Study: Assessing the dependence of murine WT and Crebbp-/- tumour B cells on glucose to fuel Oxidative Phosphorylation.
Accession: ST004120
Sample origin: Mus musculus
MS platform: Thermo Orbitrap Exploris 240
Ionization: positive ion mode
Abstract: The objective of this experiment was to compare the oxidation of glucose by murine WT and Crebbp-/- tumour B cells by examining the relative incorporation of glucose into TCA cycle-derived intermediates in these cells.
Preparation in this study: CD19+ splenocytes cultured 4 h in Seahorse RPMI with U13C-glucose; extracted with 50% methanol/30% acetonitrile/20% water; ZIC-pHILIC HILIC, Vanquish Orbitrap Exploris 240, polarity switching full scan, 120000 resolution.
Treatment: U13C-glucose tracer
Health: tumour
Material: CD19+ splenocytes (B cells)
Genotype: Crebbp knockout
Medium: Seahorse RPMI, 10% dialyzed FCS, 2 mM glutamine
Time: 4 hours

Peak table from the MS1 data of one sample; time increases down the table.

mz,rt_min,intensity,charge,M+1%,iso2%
265.118,8.34,6.3e4,-,-,-
297.588,8.35,4.5e5,-,-,-
628.231,8.35,3.7e5,-,-,-
378.124,8.35,2.6e5,-,-,-
392.135,8.35,2.1e5,-,-,-
368.137,8.35,2.1e5,-,-,-
449.088,8.35,1.8e5,-,-,-
264.055,8.35,1.1e5,-,-,-
550.206,8.37,5.1e5,-,-,-
125.000,8.37,3.5e5,-,-,-
86.097,8.37,3.2e5,-,-,-
403.133,8.37,2.8e5,-,-,-
638.194,8.37,2.8e5,-,-,-
377.151,8.37,2.8e5,-,-,-
311.599,8.37,2.6e5,-,-,-
214.102,8.37,2.3e5,-,-,-
400.124,8.37,2.2e5,-,-,-
600.209,8.37,1.7e5,-,-,-
308.579,8.37,1.6e5,-,-,-
294.580,8.37,1.5e5,-,-,-
228.037,8.37,1.4e5,-,-,-
455.128,8.37,1.4e5,-,-,-
491.157,8.37,1.3e5,-,-,-
433.117,8.37,1.3e5,-,-,-
339.108,8.37,1.3e5,-,-,-
531.137,8.37,1.3e5,-,-,-
91.785,8.37,1.3e5,-,-,-
327.572,8.37,1.3e5,-,-,-
203.047,8.37,1.2e5,-,-,-
102.091,8.37,8.9e4,-,-,-
238.107,8.37,8.7e4,-,-,-
531.080,8.37,8.5e4,-,-,-
227.164,8.37,8.4e4,-,-,-
394.353,8.37,7.1e4,-,-,-
350.588,8.37,6.0e4,-,-,-
112.076,8.37,5.6e4,-,-,-
226.993,8.38,1.3e5,-,-,-
120.102,8.38,1.2e5,-,-,-
487.073,8.38,1.1e5,-,-,-
386.113,8.38,1.1e5,-,-,-
